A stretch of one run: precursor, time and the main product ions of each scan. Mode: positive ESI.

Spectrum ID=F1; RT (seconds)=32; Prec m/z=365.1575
m/z 365.1576 (1000)
m/z 363.1631 (145)
m/z 363.0389 (12)
m/z 345.1304 (7)
m/z 326.0082 (8)
m/z 322.1302 (10)
m/z 321.1145 (7)
m/z 305.1594 (10)
m/z 278.1066 (11)
m/z 263.0914 (7)
m/z 256.0197 (7)
m/z 251.0831 (9)
m/z 246.1280 (9)
m/z 231.1215 (7)
m/z 219.1330 (7)
m/z 214.1062 (7)
m/z 139.0195 (6)
m/z 136.0750 (13)

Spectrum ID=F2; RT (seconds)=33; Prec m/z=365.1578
m/z 365.1587 (1000)
m/z 363.2097 (7)
m/z 363.1635 (178)
m/z 363.1012 (13)
m/z 305.1584 (14)
m/z 300.0353 (7)
m/z 261.1193 (8)
m/z 235.8681 (6)
m/z 234.0302 (7)
m/z 205.0991 (6)
m/z 190.0495 (8)
m/z 172.9811 (6)
m/z 167.0273 (7)
m/z 133.0882 (7)
m/z 133.0512 (7)
m/z 120.0790 (9)
m/z 90.0604 (6)
m/z 86.0959 (11)

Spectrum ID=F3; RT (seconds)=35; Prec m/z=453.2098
m/z 453.2091 (1000)
m/z 451.2164 (104)
m/z 434.1845 (6)
m/z 416.1876 (7)
m/z 393.2086 (6)
m/z 338.0895 (7)
m/z 274.0656 (6)
m/z 245.1076 (6)
m/z 219.9996 (7)
m/z 211.1114 (7)
m/z 187.1112 (6)
m/z 175.1250 (7)
m/z 133.0853 (9)
m/z 132.1037 (11)
m/z 130.0834 (7)
m/z 124.1327 (6)
m/z 97.9673 (7)
m/z 87.0496 (6)

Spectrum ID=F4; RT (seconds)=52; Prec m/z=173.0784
m/z 173.0796 (1000)
m/z 165.0027 (50)
m/z 161.0633 (148)
m/z 156.1345 (102)
m/z 156.0986 (102)
m/z 149.9425 (55)
m/z 146.9999 (68)
m/z 145.0495 (59)
m/z 132.0462 (64)
m/z 131.9525 (59)
m/z 127.0488 (53)
m/z 126.0898 (61)
m/z 122.0413 (276)
m/z 122.0222 (52)
m/z 116.0734 (50)
m/z 113.0374 (294)
m/z 97.0736 (52)
m/z 89.9409 (94)

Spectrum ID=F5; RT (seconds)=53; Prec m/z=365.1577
m/z 365.1586 (1000)
m/z 363.1623 (565)
m/z 336.0832 (29)
m/z 305.1561 (36)
m/z 291.0849 (34)
m/z 262.0883 (17)
m/z 245.0840 (20)
m/z 177.0208 (19)
m/z 158.0020 (43)
m/z 147.1176 (23)
m/z 146.0628 (17)

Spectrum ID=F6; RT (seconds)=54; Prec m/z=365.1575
m/z 365.1578 (744)
m/z 363.1649 (1000)
m/z 363.0494 (52)
m/z 354.6791 (51)
m/z 347.1698 (84)
m/z 305.1598 (89)
m/z 291.0798 (46)
m/z 262.0806 (54)
m/z 200.1297 (52)
m/z 195.0646 (46)
m/z 189.9885 (48)
m/z 177.0209 (69)
m/z 159.0807 (50)
m/z 157.9995 (68)
m/z 155.0925 (59)
m/z 152.0780 (55)
m/z 150.0629 (50)
m/z 140.0115 (46)

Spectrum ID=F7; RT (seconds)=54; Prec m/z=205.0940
m/z 205.0928 (1000)
m/z 188.0733 (108)
m/z 188.0334 (50)
m/z 186.1131 (59)
m/z 183.0746 (95)
m/z 169.1201 (59)
m/z 164.0714 (117)
m/z 163.0277 (65)
m/z 160.0637 (55)
m/z 153.9585 (57)
m/z 148.0548 (53)
m/z 147.0629 (50)
m/z 146.0567 (57)
m/z 143.0024 (57)
m/z 125.0006 (55)
m/z 123.0672 (79)
m/z 118.9468 (95)
m/z 84.0779 (52)

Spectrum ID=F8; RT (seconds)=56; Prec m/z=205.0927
m/z 205.0920 (1000)
m/z 188.9827 (38)
m/z 183.0784 (98)
m/z 181.1057 (40)
m/z 181.0444 (64)
m/z 155.0574 (47)
m/z 152.9708 (38)
m/z 148.0579 (45)
m/z 146.0414 (61)
m/z 139.0526 (47)
m/z 126.0449 (40)
m/z 124.0775 (39)
m/z 123.0688 (117)
m/z 120.0769 (35)
m/z 119.0019 (36)
m/z 116.0515 (47)
m/z 95.0714 (37)
m/z 88.0386 (45)

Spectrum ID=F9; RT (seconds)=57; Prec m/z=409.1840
m/z 409.1839 (1000)
m/z 407.1882 (631)
m/z 349.1862 (83)

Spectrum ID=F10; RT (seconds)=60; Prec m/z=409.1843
m/z 409.1831 (1000)
m/z 407.1897 (604)
m/z 349.1837 (51)

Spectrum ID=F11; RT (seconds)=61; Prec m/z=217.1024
m/z 217.1029 (885)
m/z 207.0552 (121)
m/z 204.9758 (79)
m/z 201.0678 (109)
m/z 197.0178 (76)
m/z 189.1499 (76)
m/z 178.0153 (74)
m/z 144.0809 (1000)
m/z 143.0760 (68)
m/z 131.9471 (68)
m/z 130.0396 (56)
m/z 128.1064 (85)
m/z 115.0505 (106)
m/z 114.9991 (121)
m/z 97.0643 (191)
m/z 86.9763 (100)
m/z 84.0791 (132)
m/z 83.0824 (76)

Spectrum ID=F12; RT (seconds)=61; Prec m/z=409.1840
m/z 409.1834 (1000)
m/z 407.1882 (752)
m/z 349.1835 (40)

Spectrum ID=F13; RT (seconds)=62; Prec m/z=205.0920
m/z 205.0932 (1000)
m/z 183.0818 (75)
m/z 181.0399 (44)
m/z 163.0270 (48)
m/z 161.0701 (105)
m/z 159.0399 (38)
m/z 148.0594 (72)
m/z 147.0630 (41)
m/z 145.9704 (37)
m/z 145.0168 (29)
m/z 137.0105 (46)
m/z 136.9508 (51)
m/z 125.1689 (47)
m/z 123.0644 (35)
m/z 113.0356 (41)
m/z 113.0182 (34)
m/z 109.0647 (39)
m/z 88.0374 (27)

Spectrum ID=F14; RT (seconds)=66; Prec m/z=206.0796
m/z 206.0797 (1000)
m/z 195.0546 (36)
m/z 188.0350 (50)
m/z 181.9469 (33)
m/z 181.0374 (59)
m/z 178.9983 (38)
m/z 162.1161 (45)
m/z 161.0661 (139)
m/z 139.0500 (49)
m/z 127.0065 (31)
m/z 126.0513 (48)
m/z 123.0694 (81)
m/z 115.0748 (30)
m/z 103.0238 (30)
m/z 97.9681 (33)
m/z 95.0741 (78)
m/z 80.0475 (39)
m/z 77.0364 (33)

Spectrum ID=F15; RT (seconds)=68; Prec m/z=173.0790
m/z 173.0779 (1000)
m/z 157.0819 (149)
m/z 156.1014 (138)
m/z 150.0133 (354)
m/z 149.0209 (175)
m/z 147.0303 (138)
m/z 146.9323 (119)
m/z 142.9632 (63)
m/z 132.0040 (112)
m/z 126.0578 (142)
m/z 112.9534 (127)
m/z 109.1024 (127)
m/z 84.9603 (284)
m/z 84.0771 (78)
m/z 81.0706 (112)

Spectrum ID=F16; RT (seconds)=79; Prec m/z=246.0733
m/z 246.0759 (1000)
m/z 241.0368 (156)
m/z 227.1089 (99)
m/z 214.1082 (99)
m/z 211.1416 (104)
m/z 209.1210 (85)
m/z 200.1002 (110)
m/z 195.0450 (159)
m/z 181.1208 (110)
m/z 168.1120 (118)
m/z 163.9166 (88)
m/z 145.0070 (101)
m/z 129.0500 (96)
m/z 121.0626 (93)
m/z 112.0468 (90)
m/z 108.9576 (90)
m/z 87.0522 (99)
m/z 86.0961 (852)

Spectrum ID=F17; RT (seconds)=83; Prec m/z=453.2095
m/z 453.2095 (1000)
m/z 451.2161 (820)
m/z 393.2090 (166)
m/z 126.0982 (25)
m/z 120.0828 (29)

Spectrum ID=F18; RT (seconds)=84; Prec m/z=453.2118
m/z 453.2092 (1000)
m/z 451.2174 (967)
m/z 435.2198 (43)
m/z 393.2100 (90)

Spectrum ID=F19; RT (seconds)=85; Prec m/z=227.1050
m/z 227.1032 (1000)
m/z 210.0278 (68)
m/z 208.0071 (46)
m/z 207.0514 (107)
m/z 202.9801 (55)
m/z 182.0772 (72)
m/z 179.9543 (87)
m/z 165.0884 (48)
m/z 163.0235 (48)
m/z 157.0827 (54)
m/z 155.0165 (65)
m/z 151.0259 (57)
m/z 147.0553 (78)
m/z 134.0711 (41)
m/z 121.0996 (107)
m/z 119.9529 (48)
m/z 100.9932 (161)
m/z 86.0934 (61)

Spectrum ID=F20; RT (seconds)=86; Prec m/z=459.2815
m/z 459.2749 (577)
m/z 457.1994 (279)
m/z 417.0573 (144)
m/z 415.2541 (298)
m/z 372.2414 (160)
m/z 369.9997 (147)
m/z 360.1065 (147)
m/z 294.1252 (178)
m/z 283.0082 (138)
m/z 244.0574 (144)
m/z 243.1377 (224)
m/z 228.1008 (138)
m/z 221.1407 (212)
m/z 177.1113 (380)
m/z 175.0532 (129)
m/z 133.0897 (883)
m/z 131.0670 (199)
m/z 89.0598 (1000)

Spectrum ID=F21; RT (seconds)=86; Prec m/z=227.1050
m/z 227.1060 (1000)
m/z 207.0572 (68)
m/z 207.0144 (66)
m/z 205.1045 (85)
m/z 204.9744 (57)
m/z 186.9542 (92)
m/z 183.0802 (59)
m/z 181.1010 (66)
m/z 181.0411 (136)
m/z 163.9401 (120)
m/z 163.0531 (114)
m/z 163.0284 (78)
m/z 161.0628 (146)
m/z 135.9444 (103)
m/z 135.0510 (72)
m/z 126.9657 (74)
m/z 99.0421 (70)
m/z 93.0446 (63)

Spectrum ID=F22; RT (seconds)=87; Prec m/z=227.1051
m/z 227.1060 (1000)
m/z 207.0520 (198)
m/z 205.0900 (193)
m/z 189.9989 (55)
m/z 184.9695 (105)
m/z 183.0757 (120)
m/z 181.0438 (67)
m/z 179.9804 (55)
m/z 174.0739 (57)
m/z 161.0677 (65)
m/z 149.0955 (68)
m/z 137.1222 (55)
m/z 136.9720 (63)
m/z 136.0775 (110)
m/z 121.1003 (60)
m/z 120.0829 (57)
m/z 119.0016 (116)
m/z 84.0819 (96)

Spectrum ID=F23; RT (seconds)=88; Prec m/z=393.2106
m/z 393.2110 (1000)
m/z 391.1858 (68)
m/z 369.1813 (45)
m/z 332.1675 (41)
m/z 313.0763 (51)
m/z 262.0970 (49)
m/z 260.1573 (38)
m/z 249.1605 (78)
m/z 240.1147 (42)
m/z 215.1357 (34)
m/z 187.0064 (38)
m/z 165.0393 (45)
m/z 162.0888 (34)
m/z 149.0035 (87)
m/z 143.0109 (41)
m/z 120.0786 (35)
m/z 116.0671 (42)
m/z 85.0300 (44)

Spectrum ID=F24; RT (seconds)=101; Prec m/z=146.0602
m/z 146.0612 (1000)
m/z 128.9614 (88)
m/z 128.0511 (182)
m/z 127.1095 (113)
m/z 122.0081 (123)
m/z 87.0416 (94)
m/z 83.0752 (148)

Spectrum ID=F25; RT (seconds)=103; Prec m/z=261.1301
m/z 261.1312 (1000)
m/z 259.1193 (111)
m/z 244.1775 (63)
m/z 244.1125 (99)
m/z 234.0552 (87)
m/z 215.1273 (65)
m/z 215.0686 (99)
m/z 199.1689 (77)
m/z 187.0972 (97)
m/z 170.0605 (77)
m/z 163.1243 (97)
m/z 157.0868 (77)
m/z 137.0593 (104)
m/z 130.0877 (65)
m/z 130.0673 (99)
m/z 129.1016 (104)
m/z 86.0991 (116)
m/z 86.0567 (75)

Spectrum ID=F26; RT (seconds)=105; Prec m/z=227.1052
m/z 227.1024 (1000)
m/z 207.0461 (145)
m/z 205.0889 (207)
m/z 203.9811 (76)
m/z 181.9541 (138)
m/z 181.0455 (81)
m/z 163.9435 (69)
m/z 163.0281 (153)
m/z 161.0384 (69)
m/z 151.1118 (84)
m/z 148.0610 (126)
m/z 145.9276 (121)
m/z 140.9970 (74)
m/z 135.9435 (81)
m/z 114.9690 (89)
m/z 111.0436 (113)
m/z 84.9572 (74)
m/z 84.0778 (81)

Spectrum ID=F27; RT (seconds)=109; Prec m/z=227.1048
m/z 227.1031 (1000)
m/z 210.8855 (62)
m/z 208.0558 (105)
m/z 207.0559 (103)
m/z 184.9632 (50)
m/z 181.9505 (115)
m/z 181.0391 (91)
m/z 163.9433 (109)
m/z 163.0280 (68)
m/z 153.0166 (81)
m/z 140.1434 (66)
m/z 136.9541 (103)
m/z 135.1181 (99)
m/z 126.0389 (76)
m/z 122.0591 (50)
m/z 121.1020 (66)
m/z 120.0880 (89)
m/z 116.9715 (87)

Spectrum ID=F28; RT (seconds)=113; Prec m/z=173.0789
m/z 173.0798 (1000)
m/z 167.9523 (40)
m/z 160.9406 (61)
m/z 156.1377 (161)
m/z 150.0793 (316)
m/z 150.0152 (353)
m/z 149.9406 (67)
m/z 148.9813 (143)
m/z 148.9603 (64)
m/z 147.1155 (112)
m/z 145.0718 (207)
m/z 140.0560 (149)
m/z 131.9293 (91)
m/z 116.0013 (100)
m/z 113.0452 (167)
m/z 102.9681 (122)
m/z 84.9588 (106)

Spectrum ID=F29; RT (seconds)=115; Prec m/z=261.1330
m/z 261.1331 (1000)
m/z 259.1594 (127)
m/z 251.1223 (139)
m/z 243.0749 (59)
m/z 239.0180 (51)
m/z 235.0611 (186)
m/z 231.0946 (165)
m/z 229.0289 (160)
m/z 227.1313 (118)
m/z 213.1010 (127)
m/z 190.0493 (110)
m/z 183.9857 (148)
m/z 168.1044 (257)
m/z 163.0404 (101)
m/z 155.9753 (114)
m/z 121.1047 (181)
m/z 121.0679 (93)
m/z 109.0998 (80)

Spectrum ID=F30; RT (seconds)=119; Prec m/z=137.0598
m/z 137.0561 (128)
m/z 97.9104 (66)
m/z 91.0537 (1000)
m/z 84.0820 (146)

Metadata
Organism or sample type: Homo sapiens
MS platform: maXis
Study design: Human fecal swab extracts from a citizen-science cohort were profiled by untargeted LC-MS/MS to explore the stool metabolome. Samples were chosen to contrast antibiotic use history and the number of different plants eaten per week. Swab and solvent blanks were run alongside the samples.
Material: feces (swab extract)
Extract: 90% ethanol
Project: AMG 500 09202016
Tags: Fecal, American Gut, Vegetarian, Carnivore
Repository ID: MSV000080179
